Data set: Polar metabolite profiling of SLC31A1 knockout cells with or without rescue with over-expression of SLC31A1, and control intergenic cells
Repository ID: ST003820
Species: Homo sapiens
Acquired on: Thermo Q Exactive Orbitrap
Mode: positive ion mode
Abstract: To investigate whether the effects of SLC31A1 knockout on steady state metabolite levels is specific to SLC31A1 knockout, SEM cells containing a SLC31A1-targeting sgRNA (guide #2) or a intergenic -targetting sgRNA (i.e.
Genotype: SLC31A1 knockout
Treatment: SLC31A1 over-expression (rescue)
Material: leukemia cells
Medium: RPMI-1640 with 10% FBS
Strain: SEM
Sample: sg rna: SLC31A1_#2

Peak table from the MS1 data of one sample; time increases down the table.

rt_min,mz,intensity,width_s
8.50,133.069,2.1e5,8
8.52,319.005,2.2e6,16
8.52,326.125,1.5e6,10
8.52,125.107,4.4e5,89
8.52,114.111,2.4e5,78
8.52,305.002,2.0e5,8
8.52,164.092,1.9e5,24
8.55,235.092,2.2e6,14
8.55,226.082,1.9e6,11
8.55,148.097,1.8e6,13
8.55,207.097,1.6e6,16
8.55,174.087,1.4e6,14
8.55,148.050,1.1e6,11
8.55,260.197,8.6e5,13
8.55,284.197,8.4e5,61
8.55,228.098,7.8e5,24
8.55,199.071,6.6e5,32
8.55,261.072,6.5e5,14
8.55,183.098,6.0e5,14
8.55,274.050,5.1e5,11
8.55,126.066,5.0e5,49
8.55,144.042,4.8e5,8
8.55,330.130,4.7e5,13
8.55,145.061,4.5e5,19
8.55,332.075,4.4e5,10
8.55,250.092,4.0e5,22
8.55,170.165,3.9e5,25
8.55,287.068,3.8e5,8
8.55,182.033,3.2e5,22
8.55,325.129,3.2e5,8
8.55,264.108,2.3e5,6
8.55,272.088,2.3e5,25
8.55,286.103,2.2e5,16
8.55,271.092,2.0e5,22
8.58,405.108,2.5e6,16
8.58,190.071,2.2e6,22
8.58,130.050,2.1e6,17
8.58,175.071,1.9e6,27
8.58,172.060,1.9e6,21
8.58,401.214,1.6e6,16
8.58,146.081,1.5e6,14
8.58,216.098,1.3e6,11
8.58,171.040,1.3e6,8
8.58,322.107,1.2e6,10
8.58,134.081,1.2e6,14
8.58,245.077,1.2e6,17
8.58,127.050,1.2e6,21
8.58,194.102,1.1e6,21
8.58,247.092,1.1e6,22
8.58,246.108,1.0e6,11
8.58,198.087,8.5e5,16
8.58,147.076,8.0e5,24
8.58,326.089,7.9e5,13
8.58,354.039,7.8e5,10
8.58,107.024,7.7e5,11
8.58,210.088,6.5e5,25
8.58,144.065,6.4e5,59
8.58,563.112,6.0e5,11
8.58,197.056,5.4e5,29
8.58,216.087,5.4e5,13
8.58,244.191,3.8e5,70
8.58,143.051,3.6e5,10
8.58,126.055,3.6e5,27
8.58,236.113,3.5e5,13
8.58,165.027,3.4e5,8
8.58,291.118,3.2e5,21
8.58,193.133,3.0e5,76
8.58,257.076,2.9e5,17
8.58,384.150,2.8e5,27
8.58,207.047,2.7e5,24
8.58,163.071,2.7e5,22
8.58,282.118,2.7e5,10
8.58,254.175,2.6e5,25
8.58,474.256,2.5e5,11
8.58,260.124,2.5e5,29
8.58,400.244,2.4e5,33
8.58,288.119,2.3e5,21
8.58,188.176,2.0e5,53
8.58,152.057,1.9e5,10
8.60,187.108,1.2e6,11
8.60,402.068,6.9e5,10
8.60,115.075,5.0e5,17
8.60,244.092,4.2e5,17
8.60,212.106,3.8e5,16
8.60,266.087,3.3e5,24
8.60,214.083,3.2e5,53
8.60,265.103,2.8e5,14
8.60,170.045,2.7e5,17
8.60,366.976,2.6e5,10
8.60,183.040,2.5e5,17
8.60,131.118,2.2e5,72
8.63,234.077,2.9e6,11
8.63,172.133,2.1e6,92
8.63,258.045,1.7e6,10
8.63,205.118,1.5e6,11
8.63,238.092,1.4e6,24
8.63,118.050,1.2e6,19
8.63,375.199,1.1e6,21
8.63,174.076,6.7e5,40
8.63,250.051,6.6e5,13
8.63,230.113,5.6e5,13
8.63,193.082,5.6e5,17
8.63,257.048,4.3e5,6
8.63,155.107,4.3e5,75
8.63,317.182,4.1e5,14
8.63,373.208,3.6e5,17
8.63,430.230,3.6e5,17
8.63,137.071,3.4e5,30
8.63,201.051,3.3e5,10
8.63,313.176,3.2e5,17
8.63,244.118,3.0e5,13
8.63,140.034,2.7e5,10
8.63,190.119,2.6e5,14
8.63,276.196,2.4e5,14
8.65,414.006,2.0e6,8
8.65,122.084,1.8e6,8
8.65,231.097,1.8e6,14
8.65,201.087,1.5e6,19
8.65,191.102,1.4e6,13
8.65,173.056,1.3e6,21
8.65,336.022,1.3e6,8
8.65,182.081,1.1e6,6
8.65,440.944,9.8e5,6
8.65,73.076,9.7e5,8
8.65,205.082,9.3e5,16
8.65,314.085,8.7e5,10
8.65,324.028,8.6e5,10
8.65,220.081,7.8e5,33
8.65,226.180,7.1e5,75
8.65,192.108,7.0e5,6
8.65,156.029,5.5e5,19
8.65,154.061,5.5e5,14
8.65,246.061,5.2e5,13
8.65,185.092,5.2e5,29
8.65,142.061,5.0e5,19
8.65,86.096,4.9e5,10
8.65,218.066,4.6e5,19
8.65,191.066,4.4e5,22
8.65,146.045,4.4e5,16
8.65,127.087,4.4e5,25
8.65,360.140,4.1e5,16
8.65,263.087,4.0e5,19
8.65,342.120,3.9e5,13
8.65,445.978,3.5e5,17
8.65,136.076,3.4e5,17
8.65,176.055,3.2e5,17
8.65,200.055,3.2e5,25
8.65,364.017,3.1e5,11
8.65,160.108,3.0e5,8
8.65,142.123,2.9e5,75
8.65,278.087,2.8e5,17
8.65,172.024,2.8e5,6
8.65,264.071,2.8e5,16
8.65,200.164,2.7e5,73
8.65,346.124,2.6e5,13
8.65,72.044,2.6e5,25
8.65,173.128,2.6e5,81
8.65,154.086,2.5e5,19
8.65,158.045,2.4e5,17
8.65,258.059,2.1e5,6
8.65,153.029,2.0e5,10
8.65,383.218,1.9e5,11
8.65,230.139,1.8e5,72
8.68,338.342,1.8e6,19
8.68,236.076,9.1e5,24
8.68,183.076,6.1e5,24
8.68,248.076,4.3e5,19
8.68,168.032,3.9e5,14
8.68,307.026,3.8e5,11
8.68,237.072,3.8e5,6
8.68,203.053,3.2e5,40
8.68,96.081,3.0e5,57
8.68,323.071,2.9e5,10
8.68,224.076,2.7e5,11
8.71,302.071,1.7e6,13
8.71,301.074,4.3e5,11
8.71,236.014,3.9e5,14
8.71,188.055,2.7e5,10
8.71,174.040,2.3e5,10
8.73,164.055,5.7e5,24
8.73,159.040,4.1e5,11
8.73,134.045,2.0e5,10
8.76,342.044,1.4e6,16
8.76,287.043,1.3e6,16
8.76,184.144,6.0e5,14
8.76,227.066,4.7e5,25
8.76,554.056,3.6e5,13
8.76,662.060,3.4e5,6
8.76,397.044,3.1e5,10
8.76,190.035,2.2e5,11
8.79,146.980,1.4e6,24
8.79,161.056,1.3e6,13
8.79,84.044,7.0e5,21
8.79,306.082,4.2e5,16
8.79,82.945,2.5e5,6
8.81,709.073,3.1e6,16
8.81,310.113,2.9e6,11
8.81,448.050,2.9e6,17
8.81,497.060,2.7e6,14
8.81,336.053,2.4e6,17
